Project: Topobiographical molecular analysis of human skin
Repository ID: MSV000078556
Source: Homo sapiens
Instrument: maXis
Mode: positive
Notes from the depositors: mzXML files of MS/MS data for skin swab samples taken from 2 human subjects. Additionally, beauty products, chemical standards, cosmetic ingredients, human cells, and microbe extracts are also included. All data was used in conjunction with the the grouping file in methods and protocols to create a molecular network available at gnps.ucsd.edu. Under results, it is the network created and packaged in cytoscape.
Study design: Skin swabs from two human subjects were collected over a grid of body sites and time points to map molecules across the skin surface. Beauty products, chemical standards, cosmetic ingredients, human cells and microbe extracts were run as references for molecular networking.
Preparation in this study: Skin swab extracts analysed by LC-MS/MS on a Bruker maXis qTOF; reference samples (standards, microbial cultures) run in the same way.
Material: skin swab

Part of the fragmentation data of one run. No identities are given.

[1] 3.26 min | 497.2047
151.0390|100%
313.0899|44%
185.0805|31%
169.0497|19%
295.0826|15%
337.1033|12%
152.0422|10%
298.1512|9%
153.0549|8%
211.0610|8%
293.1010|6%
314.1005|6%
296.0874|6%
297.1472|6%
141.0555|5%
253.0668|5%
125.0589|4%
139.0798|4%
279.1393|4%
123.0430|4%
154.0609|4%
328.0783|4%
237.0915|4%
251.0919|3%
305.1541|3%
414.1723|3%
243.1235|3%
378.2090|3%

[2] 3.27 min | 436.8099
428.2606|100%
435.2360|53%
177.1103|34%
428.7611|33%
199.1233|31%
133.0866|30%
298.1617|23%
134.0906|22%
210.1156|21%
221.1380|20%
213.0918|18%
295.6902|18%
243.1509|17%
429.2691|16%
254.1423|15%
397.2366|14%
349.6543|13%
181.0495|12%
380.3463|12%
395.7293|12%
241.1326|12%
102.0683|11%
404.1026|11%
434.2167|11%
149.0654|11%
151.0406|11%
188.1090|11%
265.1691|11%

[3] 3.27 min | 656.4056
181.0500|100%
343.1039|99%
344.1030|28%
325.0901|22%
199.0599|20%
490.7446|11%
366.1731|10%
311.1830|10%
109.0280|9%
500.7425|9%
203.1503|9%
360.1187|9%
629.0616|9%
653.3656|9%
183.0504|8%
653.3344|7%
182.0535|7%
337.1941|7%
151.0371|7%
141.0658|7%
393.2337|7%
479.9503|7%
532.7505|7%
653.7839|7%
365.1351|6%
405.1544|6%
497.3093|6%
555.3005|6%

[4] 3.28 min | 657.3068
181.0500|100%
343.1021|53%
182.0513|11%
199.0602|10%
344.1080|10%
325.0958|8%
279.1391|7%
325.1981|7%
612.9973|6%
167.0820|6%
228.1255|6%
655.3564|6%
153.0534|5%
505.8093|5%
295.1314|5%
297.1483|5%
211.0786|5%
638.2772|5%
140.0463|5%
267.1219|5%
200.0601|4%
290.1655|4%
383.9180|4%
410.2406|4%
124.0397|4%
217.0885|4%
372.2089|4%
110.0384|4%

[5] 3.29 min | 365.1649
363.1786|100%
195.0951|69%
243.0967|68%
249.1514|52%
247.0868|48%
107.0832|45%
257.0761|45%
200.0817|44%
305.1472|44%
321.1862|42%
262.1129|40%
349.2067|40%
164.0697|39%
302.1884|39%
313.1347|39%
149.0557|37%
153.0902|37%
166.0544|37%
167.0654|37%
223.0972|37%
251.1297|37%
261.0924|37%
276.1685|37%
277.1275|37%
326.2383|37%
113.0566|35%
289.1335|35%
310.2074|35%

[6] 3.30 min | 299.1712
257.2465|100%
225.1142|64%
297.2070|56%
263.1396|43%
187.1449|40%
297.1649|39%
105.0307|37%
223.1322|37%
265.1432|37%
229.0754|36%
247.1297|35%
135.0808|33%
183.0993|33%
283.1527|33%
111.0812|31%
261.0442|31%
277.1010|29%
133.1042|28%
153.1320|28%
147.1149|26%
106.0324|25%
235.0845|25%
206.9568|24%
129.9928|23%
139.0353|23%
162.0919|23%
220.0808|23%
264.1177|23%

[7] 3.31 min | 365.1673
251.1242|100%
363.1793|78%
309.1664|59%
347.1494|34%
121.0379|33%
293.1434|30%
239.1040|28%
249.1497|28%
243.0986|27%
349.1794|25%
279.0671|24%
271.1463|23%
284.1584|23%
291.1624|23%
292.1489|23%
309.6684|23%
292.1026|21%
212.1024|20%
120.9984|20%
123.1158|20%
201.0954|20%
264.1436|20%
284.1283|20%
286.1494|20%
347.9537|20%
97.0649|19%
137.0590|19%
202.0976|19%

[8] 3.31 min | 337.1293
335.1823|100%
303.1627|14%
219.1380|13%
180.0627|11%
151.1090|11%
225.1384|11%
243.0460|10%
247.0953|10%
106.0386|10%
199.0594|10%
335.2244|10%
164.8780|9%
206.1204|9%
302.0848|9%
127.0873|9%
189.0919|9%
107.0832|8%
220.0956|8%
237.1623|8%
240.0549|8%
305.1611|8%
98.9841|8%
173.1171|8%
257.1343|8%
268.0777|8%
141.0965|8%
143.1062|8%
193.1211|8%

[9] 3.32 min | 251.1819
109.1007|100%
241.0942|97%
111.0846|93%
137.0521|90%
137.1336|86%
194.1226|86%
209.0616|86%
249.1518|86%
124.0375|83%
163.1187|83%
211.0963|79%
153.0780|76%
156.0291|76%
160.0808|76%
180.0841|76%
215.1420|76%
234.1496|76%
176.0647|72%
214.0120|72%
157.1013|69%
159.1152|69%
177.0554|69%
103.0504|66%
152.1127|66%
197.0003|66%
211.1336|66%
249.1060|62%

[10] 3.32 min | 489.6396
132.1018|100%
480.2148|60%
253.0911|39%
352.1663|33%
439.8929|33%
445.9038|25%
110.0708|23%
440.2260|23%
365.1920|21%
483.9180|21%
133.1053|20%
187.1096|19%
171.1123|18%
227.1267|16%
265.1412|15%
436.9066|15%
294.1587|14%
435.2102|14%
157.0067|14%
298.1330|13%
140.0405|13%
327.1140|13%
351.1096|13%
361.1534|13%
424.8372|13%

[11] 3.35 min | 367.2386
365.1365|100%
251.1232|11%
365.1912|11%
309.1681|6%
351.1938|4%
310.1603|3%
104.0864|3%
307.0605|3%
175.1505|3%
106.0755|2%
314.0714|2%
353.1541|2%
179.7961|2%
279.1237|2%
305.1751|2%
183.1439|2%
197.1163|2%
294.1416|2%
331.1755|2%
136.0496|2%
265.1398|2%
266.1606|2%
315.1611|2%
129.0651|2%
243.0988|2%
349.1886|2%
308.1659|2%
310.1095|2%

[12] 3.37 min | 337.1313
335.1831|100%
181.0499|24%
293.1603|21%
208.1426|20%
185.1322|16%
164.1181|15%
263.0783|15%
135.0854|15%
173.0439|15%
239.1040|14%
279.1780|14%
216.0703|13%
246.0993|13%
161.0986|13%
241.0540|13%
115.0568|12%
147.0720|12%
216.0336|12%
216.1141|12%
237.0425|12%
267.0825|12%
294.1859|12%
300.1769|12%
314.1218|12%
173.1250|12%
174.0444|12%
275.1439|12%
278.1147|12%

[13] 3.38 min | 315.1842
149.0590|100%
279.1372|97%
105.0334|40%
211.0755|37%
280.1412|25%
150.0630|20%
297.1500|18%
298.1470|14%
107.0486|12%
225.0934|11%
128.0614|10%
241.0839|9%
237.0921|8%
115.0541|8%
161.0943|7%
226.0958|7%
253.1249|7%
212.0816|6%
281.1401|6%
215.0399|6%
118.0143|6%
291.1927|6%
131.0512|5%
299.0379|5%
162.1023|5%
210.1121|5%
129.0222|5%
153.0755|5%

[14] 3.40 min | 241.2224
123.1174|100%
239.1200|55%
163.0781|46%
221.1559|46%
207.1406|41%
177.0422|36%
195.0731|36%
147.0793|35%
192.0647|35%
212.0649|35%
224.1427|33%
136.0253|31%
171.0646|31%
198.1533|31%
239.0881|31%
108.0938|29%
164.0749|29%
201.0448|29%
209.1105|29%
231.1928|29%
113.0969|28%
132.9725|28%
153.0927|28%
197.0645|28%
220.0968|28%
222.1526|28%
225.1472|28%
105.0364|27%

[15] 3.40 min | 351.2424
307.1459|100%
349.2000|37%
315.1859|29%
235.0915|27%
277.1033|26%
174.0733|23%
181.1208|21%
331.1349|21%
112.9933|20%
233.1498|20%
254.1615|20%
270.1718|19%
194.1642|18%
211.0267|18%
297.1877|18%
313.2018|18%
333.2104|18%
209.0300|17%
273.0913|17%
129.0606|17%
160.0858|17%
185.1404|17%
283.0236|17%
289.1392|17%
349.1677|17%
91.0516|16%
103.0524|16%
111.0783|16%

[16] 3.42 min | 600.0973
229.1177|100%
187.0730|75%
201.1249|69%
337.1032|67%
597.3586|65%
365.1356|62%
245.0751|61%
568.8123|61%
568.4655|46%
568.6415|45%
500.2712|40%
188.0789|39%
340.1551|39%
217.0812|38%
334.1562|37%
159.1105|36%
237.1388|36%
202.1241|35%
415.1859|34%
480.2224|33%
157.0913|33%
579.2828|33%
358.1610|31%
581.3281|30%
159.0780|29%
102.0545|28%
286.1313|28%
382.1516|28%

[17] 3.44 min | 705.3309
181.0502|100%
365.1346|52%
343.1024|41%
182.0521|23%
129.1041|17%
221.1147|17%
366.1410|14%
219.1018|13%
199.0605|12%
345.1678|9%
140.0462|9%
169.1302|9%
365.1852|8%
367.2113|8%
301.1561|7%
176.1465|7%
177.0918|7%
408.0010|7%
344.1061|7%
653.1084|7%
240.1721|6%
281.0769|6%
702.2223|6%
138.0291|6%
245.0682|6%
581.7419|6%
155.1587|6%
196.1167|6%

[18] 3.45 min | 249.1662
176.0622|100%
191.1316|71%
247.1297|69%
206.0228|60%
134.1006|57%
161.0760|57%
209.0933|57%
147.0793|55%
149.0923|55%
177.0608|55%
211.1135|55%
235.0634|55%
160.9928|52%
203.0712|50%
215.0722|50%
215.1380|50%
105.0358|48%
175.1111|48%
207.1401|48%
223.0879|45%
232.0402|45%
232.1766|45%

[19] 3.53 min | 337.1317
335.1793|100%
335.1511|40%
318.2109|25%
139.0728|24%
165.0594|22%
220.0868|22%
299.1032|22%
173.0570|22%
163.0755|21%
181.0860|21%
297.0848|21%
142.9518|20%
171.1010|20%
183.1423|20%
249.1373|20%
297.0403|20%
315.7049|20%
173.0806|19%
208.1369|19%
233.1498|19%
319.2865|19%
113.1011|18%
145.0992|18%
237.1253|18%
295.0562|18%
109.0986|17%
219.1411|17%
252.1274|17%

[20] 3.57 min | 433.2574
307.1690|100%
361.1804|31%
107.0482|30%
187.1122|27%
349.1778|24%
350.1772|22%
131.0479|18%
308.1722|17%
245.1333|13%
147.0792|12%
133.0648|12%
173.0596|10%
213.1257|10%
213.0922|10%
243.0999|9%
149.0558|9%
415.2172|9%
285.1717|8%
362.1814|8%
173.0969|8%
283.1715|8%
351.0874|8%
433.2577|8%
109.8455|8%
233.0810|8%
97.0336|7%
129.0697|7%
161.0998|7%

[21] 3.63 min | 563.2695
337.1050|100%
249.1092|46%
338.1131|28%
365.1368|21%
561.3237|15%
345.8026|13%
197.0087|11%
270.1261|11%
331.1124|11%
349.1604|11%
181.0567|10%
248.0465|10%
393.1434|10%
563.2776|10%
316.1750|10%
323.1778|10%
350.8826|10%
473.2016|10%
153.0879|10%
197.1595|10%
245.1554|10%
298.1208|10%
301.0864|10%
337.1954|10%
343.6542|10%
444.7353|10%
179.0611|9%
185.0918|9%

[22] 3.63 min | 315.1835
149.0593|100%
107.0488|21%
150.0619|19%
105.0323|17%
106.0366|15%
313.1555|14%
133.0623|11%
279.1586|10%
127.1143|7%
275.0630|7%
296.1913|7%
154.1327|6%
207.0285|6%
199.1521|6%
247.1080|6%
279.2036|6%
108.0546|6%
124.0841|6%
173.1147|6%
179.1060|6%
238.0846|6%
297.0791|6%
101.0760|6%
117.0703|6%
259.0918|6%
305.1579|6%
307.0816|6%
123.0828|5%

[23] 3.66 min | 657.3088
181.0493|100%
343.1032|36%
182.0529|17%
339.1596|12%
107.0478|9%
315.1580|8%
344.1061|7%
129.0975|6%
157.0650|6%
159.1152|6%
175.0780|6%
297.1512|6%
351.2065|6%
655.3376|6%
149.0590|6%
321.1509|6%
133.0643|5%
199.0578|5%
345.1494|5%
364.1635|5%
615.3348|5%
621.2276|5%
337.1040|4%
561.3261|4%
200.0603|4%
492.2900|4%
145.1039|4%
153.0558|4%

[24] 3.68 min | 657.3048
181.0495|100%
343.1022|53%
365.1309|18%
143.0683|17%
182.0534|16%
325.0934|14%
339.1590|14%
107.0518|13%
301.0894|12%
509.1241|12%
186.1224|12%
654.3296|12%
277.1178|11%
211.1064|11%
337.1068|11%
199.0580|11%
433.1581|11%
93.0354|10%
321.1479|10%
322.1599|10%
636.7800|10%
102.0639|9%
167.0732|9%
227.0519|9%
227.1747|9%
298.1488|9%
335.1857|9%
647.6630|9%

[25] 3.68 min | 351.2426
349.1996|100%
349.1513|45%
174.0865|31%
151.0993|30%
281.1637|28%
127.0404|27%
131.0514|27%
153.0682|27%
228.1167|27%
263.1366|27%
293.1231|27%
330.1200|27%
91.0555|26%
99.0435|26%
146.1068|26%
152.1006|26%
214.1110|24%
249.9822|24%
305.2412|24%
243.1082|23%
249.0746|23%
301.1769|23%
305.1822|23%
333.1178|23%
109.0634|22%
123.0343|22%
123.0806|22%
196.0583|22%

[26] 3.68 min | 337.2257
106.0776|100%
170.9996|100%
173.1303|96%
335.1419|96%
223.1027|89%
243.1268|89%
151.1116|85%
182.0881|85%
226.0823|85%
292.1504|85%
180.1162|81%
119.0946|78%
141.0895|78%
179.0744|78%
196.8580|78%
217.1238|78%
335.1797|78%
128.0665|74%
149.0583|74%
167.0706|74%
199.1381|74%
225.1118|74%
236.0734|74%
277.1707|74%
324.1901|74%
248.0997|70%

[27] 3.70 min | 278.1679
155.1066|100%
229.0720|39%
247.0833|36%
210.1001|32%
109.0992|24%
173.1169|17%
185.0822|16%
156.1075|15%
201.0985|15%
211.0659|15%
211.1799|13%
95.0853|13%
203.0897|12%
84.9574|11%
96.9990|10%
109.0642|10%
209.0588|10%
262.1538|10%
127.0740|9%
217.1540|9%
219.0947|9%
220.1076|9%
119.0831|9%
141.0517|9%
202.0666|9%
237.1039|9%
251.0900|9%
145.1040|9%

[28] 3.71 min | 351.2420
349.1982|100%
195.1045|17%
111.0789|11%
333.2072|11%
191.1123|10%
207.1361|10%
133.0872|10%
134.0660|10%
164.0673|10%
178.1709|10%
310.2496|10%
183.1020|9%
246.1431|9%
319.1870|9%
151.1115|9%
169.1251|9%
318.0550|9%
149.0932|9%
171.0403|9%
192.1140|9%
250.0922|9%
341.6631|9%
165.0849|8%
212.0909|8%
219.0999|8%
239.1415|8%
282.1913|8%
123.0431|8%

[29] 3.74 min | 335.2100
149.0591|100%
150.0653|54%
177.1480|38%
155.0175|34%
199.0118|34%
246.0652|34%
319.3149|34%
105.0360|33%
135.0993|33%
225.1296|33%
248.0997|33%
295.0767|33%
106.0355|32%
139.0517|32%
233.0891|32%
131.0309|30%
306.2180|30%
160.0708|29%
165.0543|29%
217.0886|29%
226.1032|29%
229.1779|29%
317.2116|29%
137.0963|28%
141.0942|28%
225.0610|28%
137.0335|26%
137.0581|26%

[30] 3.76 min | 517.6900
237.0572|100%
328.0881|60%
418.1129|49%
319.0828|32%
238.0638|20%
200.0725|19%
219.0468|18%
246.0647|18%
227.1237|18%
419.1229|17%
439.1260|16%
215.1289|15%
274.0410|15%
321.1695|15%
256.0273|15%
479.2612|15%
228.0526|14%
228.9882|14%
195.0989|14%
292.0513|14%
279.1379|13%
497.2959|12%
478.1185|11%
139.1150|11%
243.8651|11%
291.0841|11%
420.6879|11%
177.1136|10%
